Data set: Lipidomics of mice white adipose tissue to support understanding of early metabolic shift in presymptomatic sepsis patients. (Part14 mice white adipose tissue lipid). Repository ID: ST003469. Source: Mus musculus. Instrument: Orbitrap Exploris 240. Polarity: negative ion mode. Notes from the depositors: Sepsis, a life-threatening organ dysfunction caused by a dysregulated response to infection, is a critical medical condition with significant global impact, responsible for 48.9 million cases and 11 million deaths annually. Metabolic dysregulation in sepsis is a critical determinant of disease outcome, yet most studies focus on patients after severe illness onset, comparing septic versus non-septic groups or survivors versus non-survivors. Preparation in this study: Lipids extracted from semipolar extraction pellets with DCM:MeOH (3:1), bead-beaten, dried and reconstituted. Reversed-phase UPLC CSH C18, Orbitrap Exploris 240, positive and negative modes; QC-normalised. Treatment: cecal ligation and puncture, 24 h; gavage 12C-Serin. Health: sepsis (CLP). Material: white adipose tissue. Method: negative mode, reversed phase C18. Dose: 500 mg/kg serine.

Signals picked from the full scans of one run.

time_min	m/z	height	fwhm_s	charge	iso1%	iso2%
6.58	818.066	2.3e7	8	-	-	-
6.59	719.149	1.1e7	8	1	67	81
6.59	797.165	6.4e6	9	1	62	-
6.59	202.079	6.3e6	7	1	12	-
6.59	729.177	3.0e6	8	1	71	51
6.59	203.087	2.1e6	7	-	-	-
6.59	773.068	1.4e6	7	1	69	78
6.60	639.128	5.8e6	6	1	55	45
6.60	521.082	1.3e6	7	1	54	43
6.61	593.122	1.8e8	6	1	57	41
6.61	683.172	3.1e7	6	1	64	47
6.61	819.066	1.6e7	8	-	-	-
6.61	799.138	1.5e7	8	1	63	54
6.61	828.094	1.2e7	9	1	72	53
6.61	746.168	5.8e6	8	1	68	-
6.61	816.071	1.5e6	8	1	74	-
6.63	755.174	2.3e6	8	1	66	-
6.63	749.167	1.4e6	8	-	-	-
6.64	740.546	2.1e6	7	1	47	-
6.68	893.155	1.7e6	11	1	81	74
6.72	546.189	2.7e6	7	1	30	86
6.82	747.565	3.5e6	7	1	43	12
7.08	782.638	1.2e6	9	1	46	13
7.22	887.193	3.6e6	7	1	72	55
7.22	906.118	2.6e6	7	1	72	93
7.23	898.087	4.9e6	9	1	62	47
7.23	896.089	4.4e6	9	1	75	-
7.23	888.058	2.6e6	8	1	57	65
7.23	886.060	1.8e6	7	1	67	-
7.40	762.507	1.7e6	8	1	51	14
7.41	826.560	4.5e6	9	1	50	14
7.57	968.082	1.4e6	8	1	75	89
7.58	922.077	9.2e6	7	1	82	97
7.58	903.153	5.5e6	7	1	81	69
7.58	896.185	2.4e6	8	1	83	64
7.58	960.051	1.7e6	7	1	77	47
7.58	950.180	1.5e6	10	1	52	-
7.59	743.139	1.9e7	10	1	72	59
7.59	869.165	3.8e6	9	1	84	98
7.59	958.053	1.5e6	7	1	84	-
7.61	932.105	8.3e6	8	1	84	70
7.61	852.575	1.3e6	12	-	-	-
7.62	947.181	4.3e6	10	1	68	60
7.62	833.189	1.7e6	10	-	-	-
7.62	834.189	1.5e6	9	1	75	38
7.63	202.079	2.0e6	14	-	-	-
7.68	803.196	1.7e6	7	1	62	54
7.69	871.183	1.5e6	6	1	73	-
7.70	892.084	5.7e6	8	1	76	88
7.70	595.101	4.0e6	6	1	53	38
7.70	873.158	3.7e6	10	1	77	62
7.70	884.053	1.5e6	10	1	61	52
7.71	802.560	2.0e7	8	1	48	13
7.71	667.141	1.6e7	6	1	66	50
7.71	902.113	8.0e6	7	1	74	57
7.71	870.547	1.6e6	8	1	47	16
7.71	713.146	1.1e6	6	1	61	60
7.72	793.168	1.6e6	8	1	78	91
7.72	882.055	1.3e6	10	-	-	-
7.76	206.973	3.2e6	24	-	-	-
7.87	843.167	1.3e6	7	1	68	52
7.88	854.061	1.5e6	7	1	57	45
7.88	852.063	1.3e6	7	1	66	-
7.88	862.092	1.2e6	7	1	65	84
7.92	743.139	2.0e6	7	1	64	52
7.93	828.575	5.1e6	14	1	54	14
7.98	738.508	2.8e6	9	1	47	12
8.04	1032.091	5.8e6	15	1	72	61
8.04	1030.093	4.6e6	15	1	83	-
8.05	1042.120	6.9e6	15	1	66	46
8.05	1040.122	5.8e6	15	1	96	-
8.05	1050.151	3.6e6	14	1	95	85
8.06	1022.198	6.9e6	14	-	-	-
8.07	1025.195	1.9e6	13	-	-	-
8.10	971.222	1.4e6	8	1	57	-
8.11	951.234	7.2e7	7	1	89	81
8.11	313.078	2.6e7	7	1	22	15
8.11	239.060	1.7e7	7	-	-	-
8.11	943.204	6.5e6	8	1	63	51
8.11	941.205	5.8e6	8	1	93	-
8.11	202.079	3.1e6	15	1	14	-
8.11	977.230	1.6e6	8	1	94	89
8.12	223.028	1.0e7	7	-	-	-
8.12	968.223	2.9e6	8	1	96	77
8.12	240.059	2.4e6	7	1	9	-
8.12	241.056	1.5e6	7	-	-	-
8.13	1023.196	6.3e6	14	1	59	-
8.13	387.097	3.5e6	6	1	29	-
8.13	297.047	3.0e6	6	-	-	-
8.13	224.027	1.3e6	8	1	12	-
8.14	1021.197	8.2e6	14	-	-	-
8.15	461.116	1.8e6	8	1	44	25
8.19	791.143	2.1e6	8	1	45	22
8.20	743.139	4.5e7	9	1	72	56
8.20	789.144	3.4e6	9	-	-	-
8.20	764.523	2.5e6	12	1	48	14
8.20	815.178	1.5e6	8	1	80	-
8.23	896.185	2.6e6	10	1	82	67
8.24	869.165	5.3e6	9	1	77	101
8.24	790.145	2.3e6	8	-	-	-
